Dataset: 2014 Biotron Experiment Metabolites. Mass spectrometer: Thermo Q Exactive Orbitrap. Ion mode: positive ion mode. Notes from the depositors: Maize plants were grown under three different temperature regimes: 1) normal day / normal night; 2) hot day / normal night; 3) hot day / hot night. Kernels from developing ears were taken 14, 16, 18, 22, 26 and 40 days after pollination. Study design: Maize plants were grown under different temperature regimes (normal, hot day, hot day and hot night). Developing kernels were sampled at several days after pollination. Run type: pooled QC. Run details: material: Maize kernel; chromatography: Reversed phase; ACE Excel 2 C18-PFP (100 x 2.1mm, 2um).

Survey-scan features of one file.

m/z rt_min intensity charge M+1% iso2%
101.0092 0.66 1.5e5 - - -
161.0300 0.66 1.4e5 - - -
165.0361 0.66 1.4e5 - - -
188.0523 0.66 1.4e5 - - -
214.9795 0.66 1.3e5 - - -
250.9336 0.66 1.3e5 - - -
265.9309 0.66 1.3e5 - - -
119.0100 0.66 1.2e5 - - -
107.9511 0.66 1.1e5 - - -
293.9716 0.66 1.1e5 - - -
304.9693 0.66 1.1e5 - - -
332.9650 0.66 1.1e5 - - -
285.9396 0.66 1.0e5 - - -
129.9792 0.66 9.9e4 - - -
176.0135 0.66 8.7e4 - - -
246.9792 0.66 8.7e4 - - -
167.0225 0.66 8.6e4 - - -
210.9521 0.66 8.5e4 - - -
165.5135 0.66 7.8e4 - - -
148.9762 0.67 1.2e6 - - -
84.9605 0.67 1.2e6 - - -
142.0355 0.67 1.0e6 1 11 12
251.1605 0.67 9.9e5 1 12 -
162.0077 0.67 8.6e5 - - -
167.9637 0.67 8.4e5 - - -
216.9513 0.67 8.0e5 1 12 17
144.9479 0.67 7.6e5 - - -
119.0196 0.67 7.0e5 1 12 16
234.9619 0.67 6.5e5 1 13 14
151.9502 0.67 5.4e5 1 15 73
169.9608 0.67 4.9e5 1 15 65
160.0460 0.67 4.3e5 - - -
170.0413 0.67 3.8e5 - - -
173.0413 0.67 3.3e5 - - -
194.9823 0.67 3.1e5 - - -
257.9775 0.67 3.1e5 - - -
190.9796 0.67 2.9e5 - - -
232.9235 0.67 2.8e5 - - -
273.9497 0.67 2.7e5 - - -
192.9775 0.67 2.7e5 - - -
193.9855 0.67 2.6e5 - - -
281.9442 0.67 2.5e5 - - -
158.9727 0.67 2.5e5 - - -
258.9284 0.67 2.4e5 - - -
194.9739 0.67 2.2e5 - - -
179.0042 0.67 2.1e5 - - -
237.9483 0.67 2.1e5 - - -
400.9394 0.67 2.0e5 1 43 -
249.9265 0.67 2.0e5 - - -
287.9601 0.67 1.9e5 - - -
283.0269 0.67 1.8e5 - - -
138.9918 0.67 1.8e5 - - -
214.9323 0.67 1.7e5 - - -
260.9252 0.67 1.7e5 - - -
221.9312 0.67 1.6e5 - - -
192.0623 0.67 1.5e5 - - -
283.9414 0.67 1.5e5 - - -
244.9473 0.67 1.5e5 - - -
117.9463 0.67 1.5e5 - - -
156.9751 0.67 1.4e5 - - -
79.5204 0.67 1.4e5 - - -
245.9953 0.67 1.4e5 - - -
97.0083 0.67 1.4e5 - - -
242.9147 0.67 1.3e5 - - -
208.9554 0.67 1.2e5 - - -
157.0101 0.67 1.2e5 - - -
142.4978 0.67 1.2e5 - - -
172.9428 0.67 1.1e5 - - -
272.9425 0.67 1.0e5 - - -
109.0058 0.67 9.4e4 - - -
104.0201 0.67 8.8e4 - - -
136.9699 0.67 8.3e4 - - -
172.0278 0.67 8.0e4 - - -
130.9655 0.67 6.4e5 - - -
184.9700 0.67 5.3e5 1 20 16
161.9698 0.67 3.2e5 - - -
166.9866 0.67 3.2e5 - - -
164.9483 0.67 3.1e5 - - -
140.9622 0.67 2.6e5 - - -
160.9936 0.67 1.8e5 - - -
102.0228 0.67 1.8e5 - - -
157.0499 0.67 1.8e5 - - -
135.9566 0.67 1.4e5 - - -
181.9887 0.67 1.1e5 - - -
272.9526 0.67 1.1e5 - - -
258.9422 0.67 9.8e4 - - -
391.2845 0.67 7.5e4 - - -
116.9479 0.67 7.4e4 - - -
221.1501 0.68 1.5e5 - - -
147.9903 0.68 7.8e4 - - -
84.0817 0.68 1.5e5 - - -
140.0703 0.68 9.3e4 - - -
116.0711 0.69 4.9e5 - - -
215.0877 0.69 4.4e5 - - -
115.0872 0.69 1.6e5 - - -
129.1026 0.69 1.5e5 - - -
301.0738 0.69 1.1e5 - - -
148.1100 0.69 1.0e5 - - -
334.9110 0.69 9.2e4 - - -
286.9324 0.69 7.7e4 - - -
220.9306 0.69 2.6e5 - - -
284.9346 0.69 2.1e5 - - -
253.0435 0.69 1.8e5 - - -
350.8849 0.69 1.6e5 - - -
288.9183 0.69 1.1e5 - - -
170.9543 0.69 1.0e5 - - -
231.0653 0.69 8.0e4 - - -
434.8485 0.69 7.4e4 - - -
304.8925 0.70 5.8e5 1 14 28
169.0948 0.70 3.2e5 - - -
237.9053 0.70 1.8e5 - - -
168.9213 0.70 1.5e5 - - -
456.8407 0.70 1.2e5 - - -
294.8668 0.70 1.2e5 - - -
337.0044 0.70 1.1e5 - - -
372.8793 0.70 8.9e4 - - -
186.9318 0.70 8.7e4 - - -
289.1159 0.70 8.4e4 - - -
366.8626 0.70 7.6e4 - - -
238.9029 0.70 3.8e5 - - -
388.8539 0.70 3.4e5 1 21 30
174.9381 0.70 2.0e5 - - -
420.9661 0.70 1.1e5 - - -
324.8609 0.70 1.1e5 - - -
264.8446 0.70 9.5e4 - - -
202.9102 0.70 8.7e4 - - -
404.8271 0.71 5.8e5 1 18 37
336.8433 0.71 5.4e5 - - -
488.7903 0.71 4.2e5 1 19 57
98.0009 0.71 3.8e5 - - -
252.8826 0.71 3.7e5 - - -
472.8161 0.71 3.4e5 1 18 41
352.8163 0.71 2.1e5 - - -
556.7758 0.71 1.7e5 - - -
171.0530 0.71 1.5e5 - - -
268.8551 0.71 1.3e5 - - -
338.8413 0.71 1.1e5 - - -
662.7313 0.71 1.0e5 - - -
230.9048 0.71 9.9e4 - - -
209.0087 0.71 9.8e4 - - -
574.7484 0.71 9.3e4 - - -
558.7750 0.71 9.1e4 - - -
326.8872 0.71 8.4e4 - - -
228.9091 0.71 8.4e4 - - -
165.0725 0.71 8.3e4 - - -
258.8992 0.72 1.2e6 1 3 14
106.9511 0.72 1.2e6 - - -
426.8227 0.72 8.6e5 1 6 27
510.7830 0.72 8.5e5 1 9 38
282.1367 0.72 6.7e5 1 15 -
342.8600 0.72 5.2e5 - - -
390.9463 0.72 5.0e5 - - -
306.9855 0.72 4.7e5 - - -
79.9905 0.72 4.0e5 - - -
126.9211 0.72 3.6e5 - - -
594.7453 0.72 3.5e5 - - -
612.7179 0.72 3.0e5 - - -
374.9727 0.72 2.8e5 - - -
694.6820 0.72 2.5e5 - - -
494.8088 0.72 2.2e5 - - -
678.7073 0.72 2.2e5 - - -
572.7506 0.72 2.0e5 - - -
420.8046 0.72 2.0e5 - - -
410.8484 0.72 1.7e5 - - -
392.9444 0.72 1.6e5 - - -
710.6550 0.72 1.3e5 - - -
578.7717 0.72 1.3e5 - - -
696.6787 0.72 1.2e5 - - -
680.7037 0.72 1.2e5 - - -
242.9252 0.72 1.2e5 - - -
474.9084 0.72 1.2e5 - - -
308.9837 0.72 1.2e5 - - -
626.8584 0.72 1.1e5 - - -
778.6434 0.72 1.1e5 - - -
558.8691 0.72 1.0e5 - - -
344.8586 0.72 1.0e5 - - -
656.7122 0.72 1.0e5 - - -
712.6528 0.72 9.9e4 - - -
642.8324 0.72 9.8e4 - - -
446.7930 0.72 9.4e4 - - -
108.9492 0.72 9.2e4 - - -
640.7397 0.72 8.5e4 - - -
846.6308 0.72 7.5e4 - - -
294.8429 0.72 6.4e5 - - -
610.7196 0.72 5.3e5 - - -
626.6923 0.72 3.2e5 - - -
546.7275 0.72 2.7e5 - - -
628.6903 0.72 2.0e5 - - -
462.7663 0.72 2.0e5 - - -
530.7541 0.72 1.5e5 - - -
596.7423 0.72 1.4e5 - - -
504.7665 0.72 1.4e5 - - -
278.8691 0.72 1.1e5 - - -
762.6694 0.72 1.0e5 - - -
378.8046 0.72 9.5e4 - - -
862.6027 0.72 7.7e4 - - -
780.6406 0.72 7.6e4 - - -
210.8821 0.73 2.6e5 - - -
84.9120 0.73 2.1e5 - - -
285.9914 0.73 9.6e4 - - -
